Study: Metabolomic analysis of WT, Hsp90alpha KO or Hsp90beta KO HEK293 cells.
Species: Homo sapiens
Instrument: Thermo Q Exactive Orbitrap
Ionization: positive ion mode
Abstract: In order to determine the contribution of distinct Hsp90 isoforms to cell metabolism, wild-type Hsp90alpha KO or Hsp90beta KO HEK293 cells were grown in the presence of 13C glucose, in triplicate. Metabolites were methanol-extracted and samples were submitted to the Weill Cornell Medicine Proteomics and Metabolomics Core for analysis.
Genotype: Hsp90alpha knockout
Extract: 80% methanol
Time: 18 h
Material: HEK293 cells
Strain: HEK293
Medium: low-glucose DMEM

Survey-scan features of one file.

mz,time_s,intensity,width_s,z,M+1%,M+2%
746.604,108,1.5e5,15,1,49,-
746.567,108,1.4e5,12,1,49,-
658.436,108,1.4e5,12,1,38,-
688.447,108,1.0e5,14,1,43,-
305.172,108,9.9e4,305,-,-,-
718.537,108,7.9e4,16,-,-,-
810.599,108,7.5e4,13,1,62,-
752.515,108,7.5e4,14,1,67,-
754.535,108,6.6e4,10,1,60,-
674.431,108,6.5e4,11,1,39,-
806.567,108,5.7e4,11,1,57,-
737.572,108,5.2e4,11,-,-,-
744.589,108,5.1e4,13,-,-,-
420.259,108,4.4e4,48,-,-,-
794.603,108,4.4e4,12,1,76,-
383.278,108,4.3e4,10,-,-,-
796.540,108,4.2e4,9,-,-,-
832.583,108,3.7e4,9,-,-,-
660.577,108,3.2e4,5,-,-,-
620.436,109,3.9e5,12,1,38,10
472.348,109,2.8e5,13,1,25,-
664.462,109,2.6e5,11,1,34,-
782.567,109,2.3e5,12,1,46,-
706.537,109,1.7e5,13,1,50,16
784.583,109,1.3e5,11,1,57,-
744.552,109,1.1e5,13,1,49,-
758.221,109,9.9e4,14,1,71,59
337.258,109,8.5e4,15,-,-,-
772.583,109,7.1e4,11,-,-,-
756.552,109,6.7e4,11,1,64,-
780.551,109,6.2e4,13,-,-,-
904.589,109,5.3e4,13,1,59,-
774.599,109,4.9e4,12,1,70,-
688.608,109,3.9e4,10,-,-,-
834.597,109,3.2e4,6,-,-,-
396.258,110,3.8e5,12,1,19,-
103.075,110,2.1e5,9,-,-,-
514.322,110,2.0e5,12,1,24,-
398.311,110,1.8e5,12,1,24,-
704.522,110,1.1e5,11,-,-,-
724.526,110,9.6e4,12,1,62,-
428.322,110,7.5e4,13,-,-,-
766.535,110,7.3e4,12,1,47,-
768.551,110,6.9e4,16,1,62,-
558.348,110,4.9e4,13,-,-,-
84.508,110,4.8e4,10,-,-,-
768.587,110,4.5e4,15,-,-,-
740.520,110,4.2e4,15,-,-,-
88.820,110,3.8e4,13,-,-,-
836.542,110,3.1e4,6,-,-,-
703.574,111,3.4e5,15,1,45,-
338.217,111,2.1e5,15,1,24,-
437.193,111,1.8e5,16,1,31,-
414.305,111,1.8e5,15,-,-,-
359.239,111,1.7e5,13,-,-,-
404.219,111,1.5e5,15,1,23,-
763.594,111,1.4e5,12,1,34,28
473.264,111,1.4e5,13,1,41,-
101.096,111,9.0e4,13,-,-,-
352.232,111,7.6e4,13,-,-,-
165.091,111,7.4e4,21,-,-,-
616.390,111,7.2e4,15,1,44,-
790.559,111,6.6e4,12,1,62,-
395.311,111,6.5e4,17,-,-,-
281.138,111,5.5e4,16,-,-,-
353.286,111,5.1e4,13,-,-,-
720.551,111,4.9e4,13,1,68,-
720.588,111,4.6e4,12,-,-,-
89.059,111,4.3e4,17,-,-,-
719.540,111,4.1e4,10,-,-,-
145.097,111,3.8e4,7,-,-,-
453.167,111,3.5e4,17,-,-,-
745.592,111,3.0e4,12,-,-,-
387.179,113,3.0e5,15,1,26,-
387.193,113,2.9e5,16,1,21,-
354.303,113,2.3e5,13,-,-,-
310.258,113,2.3e5,15,1,18,-
175.133,113,1.7e5,15,-,-,-
354.255,113,1.7e5,13,-,-,-
738.447,113,8.3e4,15,1,31,-
701.558,113,8.0e4,11,-,-,-
368.228,113,6.7e4,15,-,-,-
725.557,113,5.5e4,10,-,-,-
263.148,113,5.1e4,10,-,-,-
409.175,113,4.0e4,17,-,-,-
813.682,113,4.0e4,10,-,-,-
812.612,113,3.2e4,9,-,-,-
672.408,114,1.7e5,15,2,66,-
324.201,114,1.7e5,13,-,-,-
280.175,114,8.8e4,12,-,-,-
256.190,114,8.6e4,16,-,-,-
445.233,114,8.5e4,13,-,-,-
326.254,114,7.5e4,15,-,-,-
356.265,114,7.4e4,12,-,-,-
375.214,114,5.4e4,13,-,-,-
512.985,114,4.5e4,6,-,-,-
294.191,114,4.2e4,11,-,-,-
365.217,114,3.4e4,15,-,-,-
705.524,114,3.4e4,12,-,-,-
788.542,114,3.0e4,11,-,-,-
284.185,115,2.4e5,16,1,18,-
650.395,115,1.9e5,20,2,56,-
694.421,115,1.4e5,13,2,65,-
370.280,115,8.9e4,13,-,-,-
527.661,115,4.3e4,9,-,-,-
84.057,115,4.3e4,34,-,-,-
762.528,115,4.1e4,15,-,-,-
557.011,115,3.8e4,15,-,-,-
731.605,115,3.3e4,14,-,-,-
316.211,116,1.0e5,16,-,-,-
716.434,116,1.0e5,20,2,82,-
421.259,116,5.0e4,15,-,-,-
465.285,116,3.0e4,7,-,-,-
584.356,117,1.7e5,20,2,58,-
312.238,117,1.2e5,12,-,-,-
540.330,117,1.1e5,23,2,47,-
191.164,117,5.6e4,15,-,-,-
295.211,117,4.2e4,10,-,-,-
252.159,117,4.1e4,12,-,-,-
443.272,117,3.4e4,24,-,-,-
298.222,119,3.9e5,11,1,14,-
628.382,119,2.0e5,19,2,63,-
606.369,119,1.9e5,21,2,55,-
562.343,119,1.4e5,21,1,23,-
399.246,119,4.7e4,15,-,-,-
379.248,119,4.0e4,13,-,-,-
328.232,119,3.3e4,12,-,-,-
401.262,119,3.2e4,14,-,-,-
251.185,120,1.3e5,14,-,-,-
342.249,120,7.5e4,12,-,-,-
268.211,120,7.0e4,11,-,-,-
281.195,120,6.9e4,12,-,-,-
207.159,120,4.9e4,16,-,-,-
237.169,121,3.1e5,11,1,14,-
238.143,121,8.4e4,16,-,-,-
181.163,121,2.9e4,282,-,-,-
224.185,121,2.8e4,10,-,-,-
254.196,122,1.9e5,11,1,11,-
518.317,122,8.2e4,21,2,50,-
284.206,122,6.5e4,11,-,-,-
238.120,122,6.3e4,11,-,-,-
652.410,122,4.7e4,18,-,-,-
210.170,124,7.6e4,13,-,-,-
474.290,124,3.2e4,18,-,-,-
736.431,124,3.0e4,16,-,-,-
193.143,125,1.7e5,15,-,-,-
223.154,125,1.4e5,11,-,-,-
240.180,125,1.4e5,11,-,-,-
197.165,125,1.3e5,25,-,-,-
564.358,125,8.0e4,16,1,34,-
562.845,125,7.4e4,25,-,-,-
648.379,125,6.6e4,16,-,-,-
608.385,125,6.1e4,18,-,-,-
692.405,125,5.2e4,19,1,36,-
191.128,125,2.9e4,58,-,-,-
520.332,126,1.0e5,14,1,24,-
604.353,126,8.3e4,15,1,29,-
496.303,126,5.3e4,23,2,50,-
434.339,127,3.7e4,22,-,-,-
179.128,129,2.3e5,12,1,10,-
196.154,129,1.2e5,12,-,-,-
560.327,129,7.1e4,15,1,35,-
516.301,129,5.9e4,13,-,-,-
226.143,129,4.0e4,14,-,-,-
476.306,130,1.1e5,14,1,22,-
432.280,130,1.0e5,13,1,17,-
388.254,133,1.0e5,13,1,15,-
152.107,133,9.4e4,13,-,-,-
230.248,133,4.6e4,21,-,-,-
456.280,133,3.2e4,13,-,-,-
472.275,134,4.3e4,13,-,-,-
308.206,135,1.2e5,13,1,18,-
128.107,135,1.1e5,25,-,-,-
291.180,135,4.4e4,12,-,-,-
412.254,138,1.3e5,16,1,23,-
344.227,138,8.2e4,14,-,-,-
368.227,140,3.6e5,14,1,18,-
300.201,140,7.7e4,13,-,-,-
338.217,142,1.3e5,14,1,19,-
173.080,146,3.1e4,47,-,-,-
398.238,146,2.9e4,15,-,-,-
324.201,147,4.0e5,17,1,17,-
307.175,147,6.5e4,16,-,-,-
100.039,148,6.5e4,208,-,-,-
239.149,148,5.1e4,18,-,-,-
256.175,148,4.3e4,17,-,-,-
174.149,150,3.7e4,25,-,-,-
354.212,152,1.1e5,15,1,17,-
114.095,156,3.3e4,19,-,-,-
144.048,158,1.5e5,22,-,-,-
155.118,158,8.6e4,26,-,-,-
195.123,159,1.1e5,22,-,-,-
310.186,160,2.6e5,17,1,14,-
227.175,160,1.5e5,15,1,15,-
293.159,160,4.4e4,17,-,-,-
263.149,160,4.1e4,15,-,-,-
198.862,160,4.0e4,161,-,-,-
280.175,162,7.6e4,19,-,-,-
204.105,162,5.9e4,13,-,-,-
265.111,162,3.2e4,25,-,-,-
160.076,164,2.7e5,20,1,10,-
198.052,167,8.3e4,17,-,-,-
138.906,167,3.3e4,173,-,-,-
135.102,169,3.0e4,29,-,-,-
266.159,171,1.8e5,11,1,9,-
249.133,171,1.7e5,11,1,13,-
271.115,171,5.0e4,11,-,-,-
279.170,171,3.5e4,11,-,-,-
117.091,171,2.9e4,13,-,-,-
151.096,173,1.8e5,20,-,-,-
245.186,173,8.6e4,8,-,-,-
168.123,173,6.7e4,21,-,-,-
244.191,173,4.9e4,8,-,-,-
287.233,173,4.6e4,9,-,-,-
226.180,173,3.0e4,9,-,-,-
190.090,175,5.2e4,8,-,-,-
161.071,176,3.4e4,29,-,-,-
80.948,179,1.5e5,264,-,-,-
96.922,181,3.1e4,202,-,-,-
304.117,188,9.5e4,33,-,-,-
137.065,189,3.2e4,80,-,-,-
181.108,189,3.1e4,29,-,-,-
301.107,191,1.1e5,32,-,-,-
146.060,193,2.9e4,32,-,-,-
302.110,196,6.3e4,41,-,-,-
202.180,197,3.2e5,40,1,11,-
175.034,199,2.4e5,38,-,-,-
216.061,200,6.1e4,32,-,-,-
232.993,200,3.3e4,36,-,-,-
292.046,203,3.5e4,41,-,-,-
86.024,204,4.8e4,210,-,-,-
260.185,209,6.3e4,42,-,-,-
383.149,210,3.0e4,28,-,-,-
176.074,212,2.9e4,33,-,-,-
148.993,214,8.2e4,211,-,-,-
225.122,216,4.0e4,31,-,-,-
126.066,220,1.0e5,27,-,-,-
193.108,221,3.8e4,23,-,-,-
250.093,221,3.1e4,22,-,-,-
134.060,224,2.6e5,5,-,-,-
302.196,225,2.0e5,35,1,17,-
263.096,225,9.7e4,26,1,15,-
223.884,225,4.3e4,185,-,-,-
170.073,226,7.6e4,6,-,-,-
165.925,228,7.1e4,189,-,-,-
248.086,229,3.0e4,30,-,-,-
192.063,233,7.1e4,18,-,-,-
171.078,233,7.0e4,15,-,-,-
191.138,233,4.7e4,34,-,-,-
193.097,233,3.2e4,18,-,-,-
124.076,234,9.2e4,23,-,-,-
151.061,234,7.7e4,19,-,-,-
196.865,234,3.7e4,169,-,-,-
170.074,235,1.2e5,14,-,-,-
216.940,240,3.0e4,190,-,-,-
188.128,242,4.5e4,55,-,-,-
180.088,244,2.9e4,26,-,-,-
121.974,248,4.2e4,179,-,-,-
190.053,250,2.9e4,29,-,-,-
161.018,251,6.9e4,22,-,-,-
246.180,251,3.1e4,29,-,-,-
268.152,252,5.5e4,29,-,-,-
246.157,252,4.5e4,34,-,-,-
150.055,255,2.0e5,17,-,-,-
187.096,255,3.7e4,44,-,-,-
283.122,259,1.2e5,39,-,-,-
82.945,259,5.7e4,204,-,-,-
77.070,263,8.5e4,18,-,-,-
206.117,263,4.1e4,24,-,-,-
162.058,263,3.1e4,26,-,-,-
137.046,265,1.5e5,50,-,-,-
283.103,265,4.9e4,22,-,-,-
305.085,265,4.5e4,21,-,-,-
414.225,265,3.3e4,33,-,-,-
244.154,270,9.8e4,31,1,15,-
180.102,270,5.0e4,39,-,-,-
240.102,277,1.5e5,26,-,-,-
214.942,277,4.7e4,192,-,-,-
198.010,280,6.4e4,225,-,-,-
186.112,281,5.0e4,107,-,-,-
220.996,281,2.8e4,18,-,-,-
150.112,284,8.0e4,10,-,-,-
239.106,285,3.2e4,18,-,-,-
203.139,286,3.5e4,20,-,-,-
232.166,288,7.5e4,26,-,-,-
232.170,290,3.4e4,23,-,-,-
254.136,291,1.2e5,25,1,12,21
85.028,291,3.5e4,27,-,-,-
236.168,293,1.7e5,23,1,11,-
251.077,293,8.4e4,22,-,-,-
321.010,293,4.4e4,24,-,-,-
173.081,293,3.4e4,27,-,-,-
293.991,294,5.8e4,22,-,-,-
273.059,294,3.6e4,22,-,-,-
236.032,295,2.6e5,24,1,8,10
177.122,295,6.0e4,20,-,-,-
233.152,295,5.2e4,29,-,-,-
174.112,295,4.7e4,29,-,-,-
232.139,297,3.3e4,26,-,-,-
174.055,299,5.3e4,22,-,-,-
257.113,302,3.8e4,24,-,-,-
229.155,312,9.4e4,38,1,14,-
225.029,314,7.0e4,126,-,-,-
107.967,316,1.3e5,208,-,-,-
80.049,319,2.8e5,99,-,-,-
192.944,319,3.4e4,28,-,-,-
74.096,320,3.5e5,88,-,-,-
114.061,320,5.3e4,5,-,-,-
118.086,323,3.9e5,95,-,-,-
114.061,323,9.9e4,13,-,-,-
221.026,326,4.8e4,15,-,-,-
249.107,327,3.2e5,13,1,8,-
115.063,327,2.3e5,14,-,-,-
194.007,327,7.3e4,17,-,-,-
158.030,327,6.5e4,15,-,-,-
200.997,327,3.0e4,62,-,-,-
172.119,328,2.1e5,17,1,5,-
152.022,328,1.9e5,17,-,-,-
86.071,328,5.7e4,17,-,-,-
177.075,329,2.3e5,18,-,-,-
271.092,329,1.2e5,15,1,18,-
253.060,329,6.6e4,15,-,-,-
203.139,329,3.8e4,17,-,-,-
279.131,329,3.0e4,15,-,-,-
196.004,329,2.9e4,17,-,-,-
74.096,331,3.7e5,10,-,-,-
80.049,331,3.1e5,13,-,-,-
166.072,331,2.4e5,19,1,9,-
114.062,331,1.2e5,15,-,-,-
293.074,331,5.3e4,19,-,-,-
228.122,331,4.2e4,13,-,-,-
192.102,331,3.7e4,36,-,-,-
85.028,332,7.4e4,5,-,-,-
114.073,332,3.1e4,14,-,-,-
197.128,333,6.2e4,18,-,-,-
572.803,333,3.0e4,5,-,-,-
162.112,335,3.0e4,18,-,-,-
162.058,336,6.4e4,18,-,-,-
326.207,336,4.4e4,41,-,-,-
74.096,337,3.9e5,9,-,-,-
206.027,337,7.8e4,57,-,-,-
238.987,337,5.0e4,93,-,-,-
83.415,337,3.5e4,6,-,-,-
302.974,337,3.3e4,14,-,-,-
84.057,337,3.2e4,15,-,-,-
180.978,337,3.1e4,8,-,-,-
267.108,338,2.8e5,18,1,13,-
218.118,338,1.1e5,15,-,-,-
218.162,338,7.3e4,6,-,-,-
220.971,338,5.0e4,53,-,-,-
218.159,340,9.6e4,21,-,-,-
155.118,340,4.1e4,28,-,-,-
184.003,340,3.3e4,10,-,-,-
218.124,341,2.4e5,19,-,-,-
85.028,341,2.1e5,5,-,-,-
218.156,341,1.2e5,16,-,-,-
259.190,341,5.1e4,16,-,-,-
168.946,341,4.3e4,18,-,-,-
263.031,341,3.9e4,14,-,-,-
217.699,341,3.0e4,10,-,-,-
144.927,342,5.7e4,76,-,-,-
146.019,342,5.0e4,138,-,-,-
127.217,342,4.2e4,10,-,-,-
127.662,342,3.7e4,15,-,-,-
244.932,342,3.6e4,15,-,-,-
197.960,342,3.3e4,78,-,-,-
175.107,342,3.0e4,6,-,-,-
219.136,343,3.1e5,20,-,-,-
159.065,343,2.8e5,16,1,11,-
199.039,343,6.7e4,39,-,-,-
181.047,343,6.3e4,16,-,-,-
256.094,343,5.7e4,14,-,-,-
127.664,343,5.0e4,15,-,-,-
206.055,343,4.9e4,111,-,-,-
451.447,343,4.8e4,4,-,-,-
126.091,343,4.0e4,5,-,-,-
223.009,343,3.6e4,11,-,-,-
85.028,345,2.4e5,13,-,-,-
435.270,345,1.2e5,10,-,-,-
304.008,345,5.5e4,23,-,-,-
127.220,345,3.6e4,8,-,-,-
286.942,345,2.9e4,19,-,-,-
74.096,346,3.9e5,10,-,-,-
164.930,346,5.6e4,37,-,-,-
216.171,346,5.1e4,11,-,-,-
179.994,346,4.9e4,83,-,-,-
238.937,346,4.2e4,47,-,-,-
292.035,347,4.8e4,13,-,-,-
176.139,347,2.9e4,4,-,-,-
215.139,348,8.1e4,19,-,-,-
218.175,348,4.5e4,9,-,-,-
127.666,350,3.7e4,9,-,-,-
80.049,351,3.0e5,14,-,-,-
189.123,351,1.0e5,19,-,-,-
175.045,351,7.4e4,15,-,-,-
216.072,352,5.4e4,15,-,-,-
184.108,352,4.4e4,17,-,-,-
213.005,352,3.6e4,15,-,-,-
232.049,353,1.5e5,15,-,-,-
189.073,353,1.2e5,14,-,-,-
